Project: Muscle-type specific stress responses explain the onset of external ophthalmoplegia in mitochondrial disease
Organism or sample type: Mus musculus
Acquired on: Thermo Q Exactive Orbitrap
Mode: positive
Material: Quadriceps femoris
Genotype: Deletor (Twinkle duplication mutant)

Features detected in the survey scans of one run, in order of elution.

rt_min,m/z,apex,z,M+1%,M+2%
2.83,446.846,3.1e5,-,-,-
2.85,486.865,4.4e5,-,-,-
2.85,276.181,2.0e5,-,-,-
2.85,146.980,1.5e5,-,-,-
2.87,144.982,2.4e5,-,-,-
2.87,249.145,1.8e5,-,-,-
2.89,340.882,2.6e6,1,4,3
2.89,142.123,1.9e6,-,-,-
2.89,215.139,6.8e5,-,-,-
2.89,235.921,3.5e5,-,-,-
2.89,182.165,2.4e5,-,-,-
2.89,329.005,1.9e5,-,-,-
2.89,140.071,1.7e5,-,-,-
2.89,210.197,1.6e5,-,-,-
2.89,181.134,1.6e5,-,-,-
2.91,139.123,5.4e5,-,-,-
2.91,424.864,4.2e5,-,-,-
2.91,442.901,3.1e5,-,-,-
2.91,358.893,2.9e5,-,-,-
2.91,212.033,2.1e5,-,-,-
2.93,128.950,6.2e5,-,-,-
2.97,90.055,7.8e5,-,-,-
2.99,114.066,1.8e6,-,-,-
2.99,96.044,1.4e6,-,-,-
3.01,61.040,7.2e5,-,-,-
3.05,200.201,2.2e5,-,-,-
3.05,251.160,2.0e5,-,-,-
3.07,148.097,1.8e6,-,-,-
3.09,128.960,2.4e5,-,-,-
3.09,218.223,2.2e5,-,-,-
3.09,218.221,1.9e5,-,-,-
3.09,202.170,1.8e5,-,-,-
3.09,204.187,1.5e5,-,-,-
3.11,128.948,5.4e5,-,-,-
3.11,128.993,1.5e5,-,-,-
3.13,242.114,1.9e5,-,-,-
3.13,570.847,1.9e5,-,-,-
3.15,157.097,1.5e5,-,-,-
3.19,128.959,4.1e5,-,-,-
3.20,56.050,3.4e5,-,-,-
3.24,119.061,3.3e5,-,-,-
3.24,220.218,2.3e5,-,-,-
3.24,218.203,1.9e5,-,-,-
3.26,136.022,3.8e5,-,-,-
3.30,123.041,1.7e5,-,-,-
3.32,123.019,4.5e5,-,-,-
3.34,123.051,1.5e6,-,-,-
3.36,79.042,2.9e5,-,-,-
3.38,303.074,5.0e5,-,-,-
3.38,123.065,2.0e5,-,-,-
3.40,151.097,1.1e6,-,-,-
3.40,128.959,3.3e5,-,-,-
3.40,104.008,3.0e5,-,-,-
3.42,196.170,1.5e6,1,13,-
3.42,202.188,1.8e5,-,-,-
3.42,210.170,1.6e5,-,-,-
3.46,81.045,9.3e5,-,-,-
3.48,124.061,2.4e5,-,-,-
3.50,274.192,1.7e5,-,-,-
3.52,102.091,3.5e5,-,-,-
3.56,56.013,1.5e5,-,-,-
3.58,138.066,3.8e5,-,-,-
3.58,123.071,1.8e5,-,-,-
3.58,268.264,1.4e5,-,-,-
3.60,221.672,4.7e5,-,-,-
3.60,309.227,4.3e5,-,-,-
3.60,241.155,2.8e5,-,-,-
3.60,227.125,1.5e5,-,-,-
3.60,123.079,1.5e5,-,-,-
3.60,313.176,1.4e5,-,-,-
3.61,74.071,3.6e5,-,-,-
3.61,258.280,2.1e5,-,-,-
3.61,193.134,1.6e5,-,-,-
3.61,147.113,1.6e5,-,-,-
3.63,74.097,2.7e6,-,-,-
3.63,82.053,2.4e6,-,-,-
3.63,176.074,5.7e5,-,-,-
3.63,273.167,5.2e5,1,17,-
3.63,248.222,3.1e5,-,-,-
3.63,260.222,2.1e5,-,-,-
3.63,318.264,1.9e5,-,-,-
3.65,114.091,1.3e6,-,-,-
3.65,182.118,9.9e5,-,-,-
3.65,244.264,9.4e5,-,-,-
3.65,227.175,8.7e5,-,-,-
3.65,216.232,8.3e5,-,-,-
3.65,251.185,8.2e5,-,-,-
3.65,102.091,7.5e5,-,-,-
3.65,384.295,2.3e5,-,-,-
3.65,214.253,2.1e5,-,-,-
3.67,290.106,1.0e6,-,-,-
3.67,346.223,7.2e5,-,-,-
3.67,190.180,6.9e5,-,-,-
3.67,331.209,3.6e5,-,-,-
3.67,84.064,3.0e5,-,-,-
3.69,232.191,2.3e6,-,-,-
3.69,402.233,2.1e6,-,-,-
3.69,182.154,2.1e6,1,17,-
3.69,85.065,1.9e6,-,-,-
3.69,134.081,1.7e6,-,-,-
3.69,256.131,1.5e6,-,-,-
3.69,203.139,1.4e6,-,-,-
3.69,184.170,8.5e5,-,-,-
3.69,208.064,8.1e5,-,-,-
3.69,312.088,5.8e5,-,-,-
3.69,176.164,4.2e5,-,-,-
3.69,548.202,4.0e5,-,-,-
3.69,78.034,2.4e5,-,-,-
3.69,106.029,2.2e5,-,-,-
3.71,253.128,2.9e6,-,-,-
3.71,358.207,2.8e6,-,-,-
3.71,186.059,2.8e6,-,-,-
3.71,186.149,2.7e6,-,-,-
3.71,286.176,2.3e6,-,-,-
3.71,319.137,2.2e6,-,-,-
3.71,189.124,2.1e6,-,-,-
3.71,286.111,2.0e6,-,-,-
3.71,62.060,1.9e6,-,-,-
3.71,80.050,1.5e6,-,-,-
3.71,210.110,1.2e6,-,-,-
3.71,251.137,1.2e6,-,-,-
3.71,146.081,1.1e6,-,-,-
3.71,188.128,1.1e6,-,-,-
3.71,288.134,1.1e6,-,-,-
3.71,219.134,1.1e6,-,-,-
3.71,119.061,1.1e6,-,-,-
3.71,57.070,1.0e6,-,-,-
3.71,203.174,1.0e6,-,-,-
3.71,310.178,1.0e6,-,-,-
3.71,233.150,1.0e6,-,-,-
3.71,316.212,9.5e5,-,-,-
3.71,223.108,9.3e5,-,-,-
3.71,253.118,8.5e5,-,-,-
3.71,79.042,8.3e5,-,-,-
3.71,136.062,8.2e5,-,-,-
3.71,143.082,7.8e5,-,-,-
3.71,58.065,7.8e5,-,-,-
3.71,170.118,7.6e5,-,-,-
3.71,202.486,7.5e5,-,-,-
3.71,171.063,7.5e5,-,-,-
3.71,148.133,7.2e5,-,-,-
3.71,161.092,7.1e5,-,-,-
3.71,196.064,7.0e5,-,-,-
3.71,178.159,6.5e5,-,-,-
3.71,148.043,6.4e5,-,-,-
3.71,128.107,6.4e5,-,-,-
3.71,201.951,6.3e5,-,-,-
3.71,308.159,6.0e5,-,-,-
3.71,201.873,5.6e5,-,-,-
3.71,168.139,5.5e5,-,-,-
3.71,201.124,5.4e5,-,-,-
3.71,164.082,5.3e5,-,-,-
3.71,236.033,4.9e5,-,-,-
3.71,303.145,4.8e5,-,-,-
3.71,144.066,4.6e5,-,-,-
3.71,62.059,4.5e5,-,-,-
3.71,194.118,4.5e5,-,-,-
3.71,146.118,4.4e5,-,-,-
3.71,180.102,4.1e5,-,-,-
3.71,156.139,3.9e5,-,-,-
3.71,274.201,3.5e5,-,-,-
3.71,58.065,3.3e5,-,-,-
3.71,310.223,3.3e5,-,-,-
3.71,129.052,2.8e5,-,-,-
3.73,287.062,1.3e6,-,-,-
3.73,116.107,7.7e5,-,-,-
3.73,402.212,7.2e5,-,-,-
3.73,124.087,6.6e5,-,-,-
3.73,72.081,4.5e5,-,-,-
3.73,460.239,4.0e5,-,-,-
3.73,56.050,3.8e5,-,-,-
3.73,138.092,3.8e5,-,-,-
3.73,59.049,3.7e5,-,-,-
3.73,95.060,2.9e5,-,-,-
3.73,91.687,2.9e5,-,-,-
3.73,154.123,2.8e5,-,-,-
3.75,158.154,2.2e6,-,-,-
3.75,69.043,2.1e6,-,-,-
3.75,60.045,1.1e6,-,-,-
3.75,69.030,1.0e6,-,-,-
3.75,127.087,8.7e5,-,-,-
3.75,297.145,7.9e5,-,-,-
3.75,124.076,6.8e5,-,-,-
3.75,229.116,3.5e5,-,-,-
3.75,149.082,3.1e5,-,-,-
3.77,106.972,2.4e6,-,-,-
3.77,70.042,2.1e6,-,-,-
3.77,226.129,1.3e6,-,-,-
3.79,121.040,2.4e6,-,-,-
3.79,166.086,1.7e6,-,-,-
3.79,318.900,1.7e6,-,-,-
3.79,207.134,1.2e6,-,-,-
3.79,380.901,9.7e5,-,-,-
3.79,181.134,6.9e5,-,-,-
3.79,363.239,6.4e5,-,-,-
3.79,160.108,5.8e5,-,-,-
3.79,273.167,4.5e5,-,-,-
3.79,358.919,4.4e5,-,-,-
3.79,320.243,3.8e5,-,-,-
3.81,250.094,2.9e6,1,13,-
